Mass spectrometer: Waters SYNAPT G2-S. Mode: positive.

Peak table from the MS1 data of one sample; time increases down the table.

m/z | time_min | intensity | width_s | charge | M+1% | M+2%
100.076 | 9.42 | 3.5e2 | 57 | - | - | -
153.102 | 9.42 | 3.2e2 | 15 | - | - | -
491.292 | 9.42 | 3.0e2 | 33 | - | - | -
171.150 | 9.50 | 1.9e3 | 262 | - | - | -
114.067 | 9.50 | 1.6e3 | 126 | - | - | -
735.522 | 9.50 | 1.5e3 | 15 | - | - | -
236.168 | 9.50 | 1.2e3 | 80 | - | - | -
136.049 | 9.50 | 7.6e2 | 41 | - | - | -
467.297 | 9.50 | 7.1e2 | 20 | - | - | -
445.169 | 9.50 | 7.0e2 | 20 | - | - | -
319.261 | 9.50 | 6.0e2 | 24 | - | - | -
242.848 | 9.50 | 5.4e2 | 45 | - | - | -
141.066 | 9.50 | 5.2e2 | 44 | - | - | -
691.505 | 9.50 | 5.2e2 | 17 | - | - | -
338.342 | 9.50 | 4.0e2 | 24 | - | - | -
362.761 | 9.50 | 3.3e2 | 28 | - | - | -
339.157 | 9.50 | 3.3e2 | 20 | - | - | -
351.251 | 9.50 | 3.1e2 | 63 | - | - | -
489.191 | 9.50 | 2.8e2 | 40 | - | - | -
427.303 | 9.56 | 2.2e3 | 20 | - | - | -
371.254 | 9.56 | 2.2e3 | 17 | - | - | -
373.233 | 9.56 | 2.1e3 | 17 | - | - | -
399.308 | 9.56 | 2.1e3 | 28 | - | - | -
166.085 | 9.56 | 1.9e3 | 145 | - | - | -
383.276 | 9.56 | 1.6e3 | 32 | - | - | -
187.127 | 9.56 | 1.4e3 | 98 | - | - | -
779.151 | 9.56 | 5.4e2 | 57 | - | - | -
329.229 | 9.56 | 5.4e2 | 93 | - | - | -
164.931 | 9.56 | 5.1e2 | 73 | - | - | -
310.835 | 9.56 | 2.6e2 | 80 | - | - | -
256.263 | 9.62 | 2.8e3 | 15 | - | - | -
531.385 | 9.62 | 2.0e3 | 20 | - | - | -
353.209 | 9.62 | 1.7e3 | 25 | - | - | -
575.412 | 9.62 | 1.7e3 | 20 | - | - | -
487.360 | 9.62 | 1.6e3 | 28 | - | - | -
185.116 | 9.62 | 1.0e3 | 70 | - | - | -
216.837 | 9.62 | 8.8e2 | 105 | - | - | -
218.108 | 9.62 | 8.5e2 | 57 | - | - | -
236.998 | 9.62 | 6.4e2 | 37 | - | - | -
664.519 | 9.62 | 6.3e2 | 28 | - | - | -
339.250 | 9.62 | 6.3e2 | 48 | - | - | -
289.125 | 9.62 | 5.9e2 | 93 | - | - | -
220.112 | 9.62 | 5.1e2 | 85 | - | - | -
284.817 | 9.62 | 4.6e2 | 45 | - | - | -
258.821 | 9.62 | 4.5e2 | 93 | - | - | -
449.198 | 9.62 | 4.5e2 | 166 | - | - | -
352.895 | 9.62 | 4.4e2 | 41 | - | - | -
335.256 | 9.62 | 3.8e2 | 24 | - | - | -
138.056 | 9.62 | 3.5e2 | 138 | - | - | -
365.106 | 9.62 | 3.0e2 | 45 | - | - | -
240.004 | 9.62 | 2.8e2 | 45 | - | - | -
140.993 | 9.62 | 2.5e2 | 53 | - | - | -
369.260 | 9.70 | 3.0e3 | 28 | - | - | -
200.863 | 9.70 | 1.7e3 | 98 | - | - | -
243.121 | 9.70 | 1.2e3 | 237 | - | - | -
609.359 | 9.70 | 9.7e2 | 25 | - | - | -
252.877 | 9.70 | 9.4e2 | 85 | - | - | -
481.312 | 9.70 | 7.2e2 | 28 | - | - | -
398.241 | 9.70 | 5.0e2 | 121 | - | - | -
515.392 | 9.70 | 4.4e2 | 41 | - | - | -
305.157 | 9.70 | 4.4e2 | 37 | - | - | -
185.889 | 9.70 | 3.9e2 | 134 | - | - | -
438.855 | 9.70 | 3.4e2 | 17 | - | - | -
788.589 | 9.70 | 3.3e2 | 28 | - | - | -
180.903 | 9.70 | 3.2e2 | 48 | - | - | -
303.107 | 9.70 | 3.1e2 | 45 | - | - | -
151.088 | 9.70 | 3.0e2 | 24 | - | - | -
621.271 | 9.70 | 2.6e2 | 52 | - | - | -
277.177 | 9.70 | 2.5e2 | 33 | - | - | -
829.723 | 9.70 | 2.3e2 | 25 | - | - | -
184.889 | 9.76 | 2.7e3 | 109 | - | - | -
270.279 | 9.76 | 1.7e3 | 20 | - | - | -
282.279 | 9.76 | 1.1e3 | 28 | - | - | -
213.146 | 9.76 | 8.8e2 | 260 | - | - | -
320.865 | 9.76 | 6.3e2 | 116 | - | - | -
134.072 | 9.76 | 4.9e2 | 57 | - | - | -
139.087 | 9.76 | 4.6e2 | 245 | - | - | -
153.067 | 9.76 | 4.2e2 | 113 | - | - | -
397.293 | 9.76 | 3.9e2 | 48 | - | - | -
559.379 | 9.76 | 3.8e2 | 25 | - | - | -
269.209 | 9.76 | 3.5e2 | 48 | - | - | -
162.113 | 9.76 | 3.4e2 | 113 | - | - | -
229.155 | 9.76 | 3.4e2 | 45 | - | - | -
656.792 | 9.76 | 3.3e2 | 78 | - | - | -
815.697 | 9.76 | 3.1e2 | 45 | - | - | -
333.149 | 9.76 | 2.9e2 | 45 | - | - | -
263.162 | 9.76 | 2.4e2 | 28 | - | - | -
268.850 | 9.84 | 8.7e2 | 48 | - | - | -
350.253 | 9.84 | 6.8e2 | 61 | - | - | -
137.071 | 9.84 | 5.9e2 | 144 | - | - | -
703.571 | 9.84 | 5.6e2 | 36 | - | - | -
353.266 | 9.84 | 5.4e2 | 25 | - | - | -
231.122 | 9.84 | 5.1e2 | 44 | - | - | -
623.374 | 9.84 | 4.9e2 | 25 | - | - | -
104.071 | 9.84 | 4.8e2 | 129 | - | - | -
719.522 | 9.84 | 4.8e2 | 40 | - | - | -
780.152 | 9.84 | 4.1e2 | 17 | - | - | -
148.113 | 9.84 | 3.6e2 | 72 | - | - | -
329.191 | 9.84 | 3.4e2 | 48 | - | - | -
598.835 | 9.84 | 2.8e2 | 37 | - | - | -
